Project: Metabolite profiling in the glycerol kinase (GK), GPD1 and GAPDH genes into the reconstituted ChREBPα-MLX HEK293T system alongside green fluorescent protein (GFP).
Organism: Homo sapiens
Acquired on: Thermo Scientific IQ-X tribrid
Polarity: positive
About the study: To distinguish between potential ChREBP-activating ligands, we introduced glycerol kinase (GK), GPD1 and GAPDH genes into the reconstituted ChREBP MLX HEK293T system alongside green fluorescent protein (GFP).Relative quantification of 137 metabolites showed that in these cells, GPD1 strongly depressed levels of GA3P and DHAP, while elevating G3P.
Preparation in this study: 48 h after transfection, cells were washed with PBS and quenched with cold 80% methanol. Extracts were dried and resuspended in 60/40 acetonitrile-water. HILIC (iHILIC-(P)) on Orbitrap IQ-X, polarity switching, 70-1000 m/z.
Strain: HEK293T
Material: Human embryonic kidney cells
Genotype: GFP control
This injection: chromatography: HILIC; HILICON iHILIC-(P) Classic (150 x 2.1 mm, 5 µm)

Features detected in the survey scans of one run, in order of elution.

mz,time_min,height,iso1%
570.356,2.01,1.3e5,-
288.127,2.01,1.3e5,-
268.139,2.01,1.3e5,-
202.144,2.01,1.2e5,-
220.064,2.01,1.1e5,-
189.112,2.01,1.1e5,-
318.149,2.01,1.0e5,-
178.053,2.01,1.0e5,-
251.113,2.01,1.0e5,-
403.219,2.01,7.9e4,-
144.102,2.01,7.8e4,-
72.081,2.01,6.3e4,-
196.064,2.03,6.1e5,-
261.132,2.03,3.2e5,-
277.105,2.03,3.2e5,-
546.355,2.03,3.1e5,36
100.076,2.03,2.8e5,-
398.327,2.03,1.9e5,-
562.328,2.03,1.6e5,-
306.137,2.03,1.6e5,-
277.165,2.03,1.5e5,-
163.097,2.03,1.0e5,-
536.372,2.03,9.1e4,-
358.198,2.03,7.6e4,-
200.092,2.03,4.9e4,-
770.510,2.03,4.2e4,-
226.129,2.06,6.4e5,-
520.341,2.06,5.6e5,30
560.312,2.06,5.6e5,28
330.203,2.06,4.7e5,-
510.356,2.06,4.3e5,-
408.325,2.06,2.5e5,-
466.330,2.06,2.3e5,-
103.039,2.06,1.9e5,-
138.055,2.06,1.8e5,-
203.049,2.06,1.7e5,-
360.192,2.06,1.7e5,-
335.111,2.06,1.4e5,-
319.137,2.06,1.3e5,-
275.106,2.06,1.1e5,-
245.175,2.06,9.8e4,-
257.150,2.06,8.3e4,-
351.192,2.06,8.2e4,-
205.144,2.06,7.5e4,-
192.160,2.06,6.8e4,-
282.280,2.08,5.0e5,-
508.341,2.08,2.9e5,-
165.113,2.08,2.0e5,-
223.108,2.08,1.2e5,-
518.322,2.11,6.4e5,-
114.091,2.11,5.2e5,-
174.113,2.11,3.1e5,-
182.081,2.11,2.8e5,-
204.123,2.11,1.9e5,-
131.016,2.11,1.5e5,-
102.037,2.11,1.5e5,-
250.129,2.11,1.1e5,-
256.156,2.11,6.8e4,-
317.208,2.11,6.2e4,-
150.055,2.13,3.8e5,-
162.076,2.13,3.2e5,-
124.076,2.13,2.9e5,-
298.275,2.13,2.8e5,-
224.059,2.13,2.5e5,-
252.090,2.13,2.3e5,-
205.064,2.13,2.2e5,-
184.097,2.13,2.1e5,-
206.048,2.13,1.9e5,-
504.343,2.13,1.8e5,-
98.060,2.13,1.0e5,-
250.165,2.13,9.6e4,-
345.214,2.13,5.1e4,-
117.102,2.13,4.8e4,-
720.589,2.13,4.0e4,-
285.091,2.16,6.8e5,9
277.119,2.16,5.0e5,-
233.150,2.16,4.9e5,13
162.058,2.16,3.6e5,-
217.064,2.16,3.6e5,-
491.362,2.16,3.3e5,-
172.097,2.16,2.1e5,-
247.111,2.16,1.6e5,-
216.123,2.16,1.1e5,-
235.075,2.16,1.1e5,-
208.097,2.16,1.0e5,-
214.108,2.16,6.1e4,-
127.087,2.16,4.6e4,-
235.118,2.18,3.5e5,-
207.124,2.18,3.2e5,-
275.111,2.18,3.0e5,-
106.050,2.18,2.4e5,-
142.086,2.18,1.8e5,-
188.128,2.18,1.7e5,-
163.097,2.21,6.5e5,-
189.124,2.21,6.5e5,-
267.146,2.21,5.4e5,-
191.092,2.21,5.1e5,-
286.177,2.21,4.3e5,-
316.187,2.21,4.2e5,-
219.134,2.21,3.8e5,-
100.022,2.21,3.7e5,-
291.085,2.21,3.6e5,-
247.129,2.21,2.9e5,-
300.156,2.21,2.3e5,-
139.050,2.21,2.2e5,-
226.181,2.21,1.8e5,-
234.134,2.21,1.8e5,-
312.192,2.21,1.8e5,-
344.182,2.21,1.3e5,-
87.044,2.21,1.2e5,-
294.145,2.21,1.1e5,-
105.001,2.21,1.1e5,-
344.164,2.21,9.6e4,-
70.065,2.21,8.5e4,-
290.171,2.21,6.5e4,-
268.156,2.21,5.2e4,-
227.085,2.21,5.2e4,-
218.139,2.21,5.1e4,-
195.977,2.21,4.9e4,-
227.139,2.21,4.4e4,-
122.027,2.21,3.8e4,-
146.980,2.23,5.0e5,-
242.114,2.23,4.8e5,-
460.358,2.23,4.6e5,30
203.103,2.23,3.6e5,-
132.077,2.23,3.5e5,-
170.081,2.23,3.0e5,-
357.214,2.23,3.0e5,-
288.217,2.23,2.8e5,-
260.161,2.23,1.9e5,-
121.966,2.23,1.8e5,-
343.198,2.23,1.7e5,-
114.055,2.23,1.5e5,-
154.086,2.23,1.5e5,-
185.092,2.23,1.4e5,-
427.219,2.23,1.3e5,-
241.059,2.23,1.2e5,-
156.102,2.23,1.2e5,-
286.140,2.23,1.0e5,-
238.108,2.23,3.9e4,-
247.167,2.26,4.5e5,13
360.275,2.26,1.5e5,-
193.064,2.26,1.4e5,-
226.083,2.26,1.2e5,-
359.327,2.26,5.5e4,-
298.347,2.26,3.9e4,-
125.071,2.28,3.6e5,-
214.091,2.28,1.1e5,-
250.082,2.28,9.9e4,-
156.077,2.28,8.1e4,-
182.190,2.28,7.8e4,-
436.230,2.28,7.8e4,-
727.388,2.28,3.8e4,-
286.202,2.28,3.4e4,-
194.085,2.31,1.7e5,-
234.077,2.31,1.2e5,-
149.023,2.34,4.2e4,-
307.133,2.34,3.6e4,-
187.108,2.36,9.2e4,-
120.066,2.39,2.5e5,-
509.186,2.42,8.1e4,22
402.071,2.42,7.0e4,-
298.077,2.44,8.6e4,-
274.202,2.44,7.6e4,-
123.049,2.44,7.2e4,-
74.524,2.44,4.9e4,-
74.525,2.44,4.5e4,-
124.052,2.52,1.4e5,-
80.050,2.52,8.2e4,-
96.044,2.52,4.4e4,-
286.176,2.55,1.6e5,18
273.080,2.55,1.3e5,-
271.061,2.55,7.6e4,-
97.040,2.55,3.8e4,-
298.117,2.57,6.9e4,-
280.097,2.57,3.4e4,-
161.092,2.60,5.5e5,9
233.113,2.60,3.2e5,11
150.058,2.62,8.3e4,-
197.104,2.68,1.3e5,-
172.043,2.68,4.7e4,-
147.077,2.70,6.4e5,6
102.128,2.70,4.0e5,-
140.071,2.70,4.5e4,-
87.055,2.70,3.8e4,-
189.124,2.73,5.2e5,-
226.129,2.73,5.2e5,6
199.181,2.73,5.0e5,18
178.053,2.73,4.7e5,-
134.027,2.73,4.6e5,-
83.060,2.73,4.2e5,-
163.097,2.73,3.3e5,-
219.134,2.73,3.3e5,-
81.045,2.73,2.8e5,-
191.092,2.73,2.8e5,-
99.055,2.73,2.6e5,-
316.187,2.73,2.4e5,-
204.087,2.73,1.9e5,-
250.129,2.73,1.9e5,-
102.055,2.73,1.6e5,-
